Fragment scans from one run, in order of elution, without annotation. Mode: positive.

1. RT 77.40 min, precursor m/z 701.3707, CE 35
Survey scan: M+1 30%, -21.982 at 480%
(347.278,23)
(539.395,999)
(540.435,176)
(582.004,20)
(683.222,156)
(684.414,58)

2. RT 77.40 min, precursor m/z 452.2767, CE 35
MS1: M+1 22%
(311.244,437)
(391.090,86)
(434.233,999)
(442.868,23)

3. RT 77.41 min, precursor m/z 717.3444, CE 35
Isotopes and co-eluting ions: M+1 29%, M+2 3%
(352.317,425)
(371.355,185)
(372.837,447)
(491.311,270)
(558.379,362)
(677.589,842)
(682.794,999)
(699.161,642)

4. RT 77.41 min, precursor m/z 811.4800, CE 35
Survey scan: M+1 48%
(263.261,424)
(335.110,208)
(337.777,250)
(355.245,330)
(379.309,159)
(441.397,996)
(451.661,135)
(466.967,117)
(469.251,134)
(485.184,143)
(496.319,115)
(499.391,794)
(500.760,279)
(517.220,179)
(550.427,257)
(566.220,286)
(599.734,200)
(601.692,184)
(617.097,184)
(619.889,441)
(631.432,758)
(662.278,160)
(665.476,922)
(678.654,225)
(681.109,505)
(731.183,414)
(751.693,364)
(752.932,401)
(762.247,248)
(768.666,282)
(772.548,999)
(774.253,321)
(780.503,255)
(783.592,170)
(785.444,553)
(792.733,189)

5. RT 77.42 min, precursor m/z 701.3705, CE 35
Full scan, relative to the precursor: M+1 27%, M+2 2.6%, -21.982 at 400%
(539.413,999)
(540.418,187)
(683.311,191)
(684.257,91)

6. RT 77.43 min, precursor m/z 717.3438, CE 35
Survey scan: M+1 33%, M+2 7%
(279.145,193)
(309.352,80)
(343.335,213)
(352.331,197)
(376.412,114)
(397.236,75)
(409.074,167)
(417.235,244)
(430.304,195)
(458.187,211)
(459.264,161)
(516.538,153)
(518.339,161)
(526.278,196)
(534.403,190)
(543.705,438)
(555.542,539)
(558.328,278)
(573.563,93)
(577.755,165)
(586.396,74)
(591.053,241)
(595.559,230)
(597.930,141)
(609.008,448)
(610.685,294)
(634.047,79)
(645.074,119)
(651.457,172)
(659.478,117)
(663.213,112)
(681.404,329)
(691.260,75)
(693.663,115)
(699.229,999)
(700.352,111)

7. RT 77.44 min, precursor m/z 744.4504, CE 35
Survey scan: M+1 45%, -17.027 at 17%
(269.262,40)
(312.848,24)
(441.265,20)
(445.139,21)
(489.287,21)
(491.301,31)
(533.036,26)
(621.339,27)
(623.314,73)
(639.311,27)
(696.138,37)
(698.194,31)
(727.340,999)

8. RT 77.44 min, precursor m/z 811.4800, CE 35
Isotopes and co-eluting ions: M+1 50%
(423.337,687)
(436.972,300)
(446.160,95)
(452.898,145)
(469.328,746)
(599.365,199)
(630.515,199)
(631.309,303)
(637.183,147)
(648.265,105)
(652.549,115)
(665.396,234)
(672.144,374)
(678.469,160)
(682.725,999)
(692.926,258)
(727.545,167)
(729.874,224)
(793.511,557)
(795.961,95)

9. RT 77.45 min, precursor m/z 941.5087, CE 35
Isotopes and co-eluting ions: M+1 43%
(418.406,637)
(532.482,868)
(818.936,999)
(923.214,124)

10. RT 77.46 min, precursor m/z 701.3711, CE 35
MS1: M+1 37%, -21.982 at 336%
(539.428,999)
(540.425,162)
(683.280,266)
(684.362,62)

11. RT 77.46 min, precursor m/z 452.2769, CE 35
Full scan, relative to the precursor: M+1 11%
(202.852,23)
(344.686,24)
(354.181,20)
(360.440,23)
(391.178,30)
(398.359,29)
(433.684,59)
(434.321,999)

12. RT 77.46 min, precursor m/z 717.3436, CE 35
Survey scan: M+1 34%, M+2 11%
(267.207,103)
(373.797,175)
(452.305,160)
(491.288,404)
(535.251,539)
(555.845,511)
(570.297,303)
(585.575,232)
(600.365,353)
(610.975,947)
(639.289,195)
(678.406,332)
(685.442,999)
(698.345,160)

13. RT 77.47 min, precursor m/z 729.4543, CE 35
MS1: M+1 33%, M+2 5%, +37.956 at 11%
(330.905,38)
(430.351,450)
(543.350,999)
(688.207,27)
(714.420,84)

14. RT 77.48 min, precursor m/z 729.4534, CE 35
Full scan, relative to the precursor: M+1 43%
(331.066,35)
(429.690,53)
(430.343,377)
(515.405,101)
(543.349,999)
(558.375,20)
(684.532,25)
(686.572,50)
(711.529,33)

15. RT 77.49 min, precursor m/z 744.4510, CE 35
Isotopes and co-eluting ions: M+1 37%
(262.967,34)
(265.316,26)
(309.230,45)
(312.963,42)
(401.237,30)
(426.222,20)
(427.010,45)
(429.061,33)
(445.123,37)
(463.407,28)
(485.711,21)
(533.431,36)
(551.618,26)
(577.293,22)
(595.923,25)
(683.251,33)
(700.526,34)
(725.879,39)
(727.213,999)

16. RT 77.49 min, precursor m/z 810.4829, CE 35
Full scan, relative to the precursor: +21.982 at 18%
(482.388,333)
(521.985,473)
(527.339,668)
(631.144,387)
(642.553,668)
(665.524,999)
(683.901,246)
(715.871,190)
(737.498,546)
(746.681,838)
(766.576,379)
(793.350,509)

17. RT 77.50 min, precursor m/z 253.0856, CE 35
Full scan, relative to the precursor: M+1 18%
(96.876,31)
(102.874,65)
(107.062,84)
(123.114,32)
(128.158,21)
(128.837,44)
(133.089,37)
(147.068,22)
(151.095,999)
(154.815,34)
(167.169,91)
(168.979,102)
(170.878,43)
(182.097,30)
(190.166,26)
(193.153,45)
(195.091,72)
(197.101,177)
(205.924,29)
(206.970,103)
(217.121,135)
(226.041,33)
(230.236,31)
(232.003,177)
(235.092,583)
(238.056,228)
(238.986,38)
(243.736,30)

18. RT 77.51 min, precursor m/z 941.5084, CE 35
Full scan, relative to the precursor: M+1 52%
(360.730,803)
(478.453,433)
(519.136,264)
(629.620,144)
(645.405,379)
(665.425,364)
(751.879,589)
(769.240,558)
(780.579,194)
(782.271,613)
(794.523,238)
(810.412,470)
(829.765,562)
(843.873,848)
(858.645,998)
(866.410,98)
(868.894,317)
(906.070,770)
(923.628,999)

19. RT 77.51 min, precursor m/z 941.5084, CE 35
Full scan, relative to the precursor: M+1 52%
(279.222,197)
(355.362,256)
(381.762,96)
(446.314,143)
(529.461,360)
(584.452,225)
(601.807,399)
(602.670,319)
(606.714,271)
(619.473,127)
(629.602,123)
(632.520,272)
(666.229,314)
(680.779,107)
(709.294,80)
(733.738,82)
(740.466,380)
(777.561,287)
(784.927,227)
(797.628,224)
(807.674,202)
(811.478,294)
(819.799,119)
(823.548,119)
(826.660,193)
(829.379,127)
(837.559,103)
(865.184,250)
(866.855,669)
(875.526,999)
(882.295,92)
(923.321,504)
(924.884,555)

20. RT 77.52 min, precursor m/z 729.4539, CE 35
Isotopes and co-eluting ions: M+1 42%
(331.255,43)
(430.236,201)
(485.287,21)
(515.407,58)
(543.443,999)
(711.325,33)
(714.471,47)

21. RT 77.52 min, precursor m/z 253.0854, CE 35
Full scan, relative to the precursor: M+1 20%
(105.051,63)
(128.989,139)
(132.890,62)
(138.102,41)
(141.817,37)
(151.113,999)
(154.941,25)
(155.933,29)
(165.091,42)
(177.983,162)
(183.190,135)
(187.029,30)
(189.083,24)
(207.059,55)
(217.197,248)
(222.167,30)
(224.278,41)
(225.133,134)
(235.207,675)
(236.176,24)
(238.067,189)
(244.178,202)

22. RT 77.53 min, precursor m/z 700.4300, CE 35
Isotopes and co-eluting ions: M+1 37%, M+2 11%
(245.093,41)
(269.221,22)
(309.197,43)
(313.025,36)
(396.120,28)
(397.223,40)
(401.121,36)
(421.299,24)
(523.852,52)
(533.022,27)
(539.396,999)
(577.253,21)
(579.327,23)
(601.448,34)
(683.296,823)

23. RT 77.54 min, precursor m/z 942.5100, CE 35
(379.783,143)
(394.234,107)
(440.380,182)
(441.667,611)
(529.296,55)
(585.682,237)
(596.536,284)
(646.906,244)
(680.199,223)
(698.622,759)
(715.603,141)
(756.550,245)
(797.375,80)
(800.239,74)
(801.611,271)
(811.532,540)
(828.747,69)
(846.372,309)
(858.716,302)
(862.236,283)
(866.522,999)
(870.467,100)
(873.581,178)
(877.238,557)
(898.002,112)
(914.451,54)
(916.164,162)
(923.122,680)
(924.628,679)

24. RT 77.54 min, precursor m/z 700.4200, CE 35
(410.853,23)
(539.395,999)
(577.285,24)
(595.330,28)
(682.727,99)
(683.381,501)

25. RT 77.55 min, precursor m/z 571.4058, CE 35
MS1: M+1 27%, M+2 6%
(412.303,50)
(440.363,999)
(553.563,91)

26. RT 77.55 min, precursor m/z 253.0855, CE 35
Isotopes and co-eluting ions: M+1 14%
(94.997,53)
(123.037,79)
(129.041,85)
(129.988,65)
(134.887,22)
(140.814,21)
(151.010,747)
(165.097,58)
(167.202,28)
(174.976,29)
(179.032,109)
(181.207,32)
(182.100,28)
(196.939,122)
(201.092,37)
(204.035,42)
(205.068,35)
(206.173,104)
(207.175,133)
(209.041,53)
(210.938,51)
(217.168,216)
(223.216,31)
(225.103,205)
(232.004,79)
(235.094,999)
(235.825,41)
(238.104,56)
(244.891,48)

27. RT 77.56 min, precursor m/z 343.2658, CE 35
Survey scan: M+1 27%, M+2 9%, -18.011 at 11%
(226.158,25)
(286.201,35)
(297.229,26)
(307.263,87)
(325.361,999)
(334.336,32)

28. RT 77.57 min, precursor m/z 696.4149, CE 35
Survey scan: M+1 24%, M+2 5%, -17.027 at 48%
(213.016,310)
(337.249,146)
(355.069,999)
(516.945,268)
(531.485,492)
(611.245,533)
(631.637,521)
(661.452,368)

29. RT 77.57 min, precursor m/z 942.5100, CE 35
(348.373,639)
(465.142,391)
(474.136,414)
(510.302,245)
(527.923,263)
(528.523,231)
(582.370,429)
(637.992,406)
(682.329,494)
(700.939,326)
(704.531,429)
(730.385,250)
(780.641,276)
(785.628,780)
(791.581,537)
(794.415,186)
(796.234,267)
(799.633,195)
(813.281,214)
(829.333,231)
(831.606,514)
(834.071,999)
(840.596,295)
(846.226,190)
(851.284,482)
(860.273,540)
(865.368,377)
(870.975,556)
(875.471,205)
(888.716,635)
(893.660,838)
(897.728,316)
(899.465,360)
(913.355,511)
(917.096,579)
(924.614,371)

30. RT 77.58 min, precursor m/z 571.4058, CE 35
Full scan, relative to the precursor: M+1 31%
(412.285,49)
(440.245,999)
(553.276,90)

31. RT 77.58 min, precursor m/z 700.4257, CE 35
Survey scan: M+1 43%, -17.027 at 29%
(265.076,30)
(268.842,21)
(309.024,32)
(347.317,62)
(356.945,51)
(359.102,30)
(382.875,28)
(397.205,42)
(401.206,37)
(419.106,20)
(445.083,50)
(486.047,21)
(489.111,29)
(532.987,25)
(537.943,45)
(539.398,928)
(554.334,36)
(572.111,28)
(577.568,21)
(579.328,41)
(595.417,61)
(600.577,65)
(608.523,27)
(612.294,21)
(639.178,59)
(664.855,40)
(681.220,41)
(682.724,141)
(683.428,999)

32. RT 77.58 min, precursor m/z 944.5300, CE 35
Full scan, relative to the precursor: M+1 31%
(476.110,310)
(512.225,376)
(729.465,369)
(758.804,739)
(766.039,661)
(798.299,392)
(831.498,165)
(840.787,144)
(851.531,883)
(880.721,611)
(906.814,948)
(917.027,623)
(921.412,190)
(923.201,557)
(926.365,999)

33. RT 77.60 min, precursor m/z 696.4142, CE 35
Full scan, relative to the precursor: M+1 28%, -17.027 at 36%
(263.190,50)
(337.290,70)
(340.419,65)
(348.244,153)
(355.076,125)
(384.077,281)
(455.489,310)
(516.463,646)
(531.465,118)
(566.600,143)
(582.056,105)
(593.376,201)
(598.085,285)
(624.122,999)
(651.358,84)
(659.578,84)
(661.596,146)
(663.066,390)
(668.748,77)
(678.561,133)
(688.013,98)

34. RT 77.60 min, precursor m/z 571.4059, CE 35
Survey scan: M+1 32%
(412.351,48)
(428.505,33)
(440.285,999)
(553.274,82)

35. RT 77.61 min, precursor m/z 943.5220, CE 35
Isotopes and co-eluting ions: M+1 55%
(417.254,357)
(514.755,380)
(534.343,204)
(552.514,161)
(583.119,130)
(589.980,115)
(598.123,111)
(600.371,193)
(613.641,337)
(622.299,205)
(626.078,240)
(647.663,779)
(650.743,315)
(662.257,358)
(677.376,156)
(714.556,164)
(728.418,100)
(762.981,182)
(777.313,115)
(777.989,138)
(813.639,322)
(835.978,94)
(864.229,128)
(871.272,695)
(880.576,138)
(886.409,212)
(892.167,833)
(900.548,458)
(905.989,175)
(911.913,396)
(925.763,999)
(926.633,442)
(932.023,535)

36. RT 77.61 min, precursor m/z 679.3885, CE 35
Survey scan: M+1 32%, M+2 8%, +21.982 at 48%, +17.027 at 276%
(262.296,307)
(353.383,368)
(381.898,229)
(388.216,137)
(417.343,187)
(433.213,126)
(448.664,173)
(456.407,254)
(465.174,252)
(466.187,247)
(478.854,333)
(530.421,470)
(538.278,116)
(548.235,999)
(549.437,240)
(554.410,131)
(563.120,267)
(564.554,121)
(565.952,691)
(569.566,380)
(588.183,434)
(592.548,185)
(593.190,365)
(597.030,202)
(606.698,153)
(616.133,230)
(626.052,142)
(629.590,204)
(636.299,147)
(643.039,445)
(660.714,926)
(661.511,837)
(662.399,159)
(663.580,133)
(668.409,203)
(670.278,161)

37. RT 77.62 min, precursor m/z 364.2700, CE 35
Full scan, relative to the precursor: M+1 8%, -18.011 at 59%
(120.156,171)
(125.014,47)
(137.047,55)
(153.144,70)
(175.206,38)
(184.084,294)
(187.000,156)
(191.170,147)
(199.173,270)
(207.974,154)
(210.959,44)
(211.957,213)
(213.116,251)
(234.216,76)
(243.833,82)
(247.158,185)
(256.129,213)
(276.822,83)
(279.049,49)
(284.995,104)
(292.094,47)
(301.059,56)
(305.090,61)
(310.369,127)
(315.145,87)
(316.744,92)
(323.033,115)
(336.330,51)
(346.337,999)
(347.091,831)
(350.312,195)
(355.270,868)
(355.900,79)

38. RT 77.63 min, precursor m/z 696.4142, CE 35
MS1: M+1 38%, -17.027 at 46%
(194.155,126)
(263.185,139)
(286.970,183)
(289.257,136)
(324.679,176)
(334.379,233)
(355.078,999)
(395.200,153)
(427.267,406)
(455.090,106)
(471.455,163)
(475.148,143)
(478.736,254)
(496.538,123)
(516.716,456)
(531.346,106)
(540.370,128)
(550.973,546)
(555.869,268)
(579.613,203)
(584.436,158)
(607.398,103)
(615.316,258)
(616.491,438)
(631.291,262)
(636.630,299)
(638.748,153)
(642.295,193)
(652.719,258)
(653.622,198)
(677.927,694)
(678.770,313)
(679.536,106)
(680.459,202)
(684.156,116)
(687.666,168)

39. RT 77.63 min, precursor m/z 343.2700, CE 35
(307.290,32)
(325.266,999)

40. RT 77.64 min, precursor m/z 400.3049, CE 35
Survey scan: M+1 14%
(119.983,33)
(364.421,79)
(382.402,999)

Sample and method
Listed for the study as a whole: food metagenome, blank sample
Instrument: LTQ-FT (Thermo Fisher Scientific)
Sample: organism: food metagenome; food: Natto
Dataset: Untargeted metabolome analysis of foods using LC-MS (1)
